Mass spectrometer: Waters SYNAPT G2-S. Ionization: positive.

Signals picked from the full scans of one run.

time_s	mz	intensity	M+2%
646	201.074	1.7e2	-
646	132.003	1.6e2	-
646	149.093	1.5e2	-
646	142.018	1.5e2	-
646	163.073	1.4e2	-
648	355.285	1.4e2	-
648	203.107	1.2e2	-
648	109.065	1.2e2	-
648	136.050	3.3e2	-
648	219.138	3.2e2	-
648	125.107	2.7e2	-
648	122.096	2.2e2	-
648	245.115	1.9e2	-
648	149.023	1.9e2	-
648	152.022	1.8e2	-
648	141.983	1.6e2	-
648	314.079	1.3e2	-
648	371.324	9.3e1	-
650	125.071	3.7e2	-
650	175.094	3.0e2	-
650	394.871	2.3e2	-
653	193.107	3.1e2	-
653	307.153	2.2e2	-
653	245.078	2.2e2	-
653	248.870	1.8e2	-
653	162.067	1.4e2	-
653	218.106	1.3e2	-
653	112.086	1.2e2	-
655	180.112	2.2e2	-
655	291.113	2.2e2	-
655	349.037	1.4e2	-
655	138.103	1.4e2	-
658	378.898	3.4e2	-
658	579.920	3.2e2	-
658	365.134	2.3e2	-
658	261.130	2.3e2	-
658	150.103	1.2e2	-
660	441.295	2.9e2	-
660	230.247	2.2e2	-
660	148.075	1.8e2	-
660	114.894	1.7e2	-
660	245.101	1.7e2	-
660	243.120	1.4e2	-
660	178.082	1.2e2	-
660	167.107	9.1e1	-
665	187.095	2.2e2	-
665	352.100	2.1e2	-
665	135.003	1.7e2	-
665	375.213	1.6e2	-
665	199.084	1.1e2	-
665	155.081	8.7e1	-
668	550.625	2.2e2	-
668	310.915	1.0e2	-
671	430.912	2.9e2	-
671	368.870	2.2e2	-
671	127.087	1.6e2	-
676	235.167	2.5e2	-
676	666.821	2.2e2	-
676	236.165	1.3e2	-
679	178.086	1.6e2	-
679	115.087	1.6e2	-
679	106.052	1.2e2	-
681	139.086	3.2e2	-
681	153.089	1.0e2	-
684	199.179	2.9e2	-
684	279.093	2.4e2	-
684	331.211	1.9e2	-
684	786.824	1.8e2	-
684	205.107	1.1e2	-
687	150.066	2.7e2	-
687	141.085	2.3e2	-
687	758.220	2.1e2	-
687	191.092	1.8e2	-
687	294.937	1.6e2	-
690	132.056	3.6e2	-
690	158.097	2.8e2	-
690	118.040	2.6e2	-
692	164.081	3.8e2	-
692	175.097	2.1e2	-
692	182.058	1.8e2	-
692	326.379	1.7e2	-
692	247.129	1.6e2	-
695	394.869	2.2e2	-
695	337.105	1.4e2	-
695	162.103	1.3e2	-
695	106.004	1.2e2	-
698	219.138	2.7e2	-
698	462.860	2.6e2	-
698	139.988	2.6e2	-
698	352.897	2.4e2	-
698	159.066	2.0e2	-
698	137.059	1.7e2	-
698	236.170	1.5e2	-
698	104.009	1.2e2	-
699	215.124	3.5e2	-
699	375.215	2.4e2	-
699	265.251	2.3e2	-
699	197.103	2.1e2	-
699	429.239	2.0e2	-
699	162.087	1.5e2	-
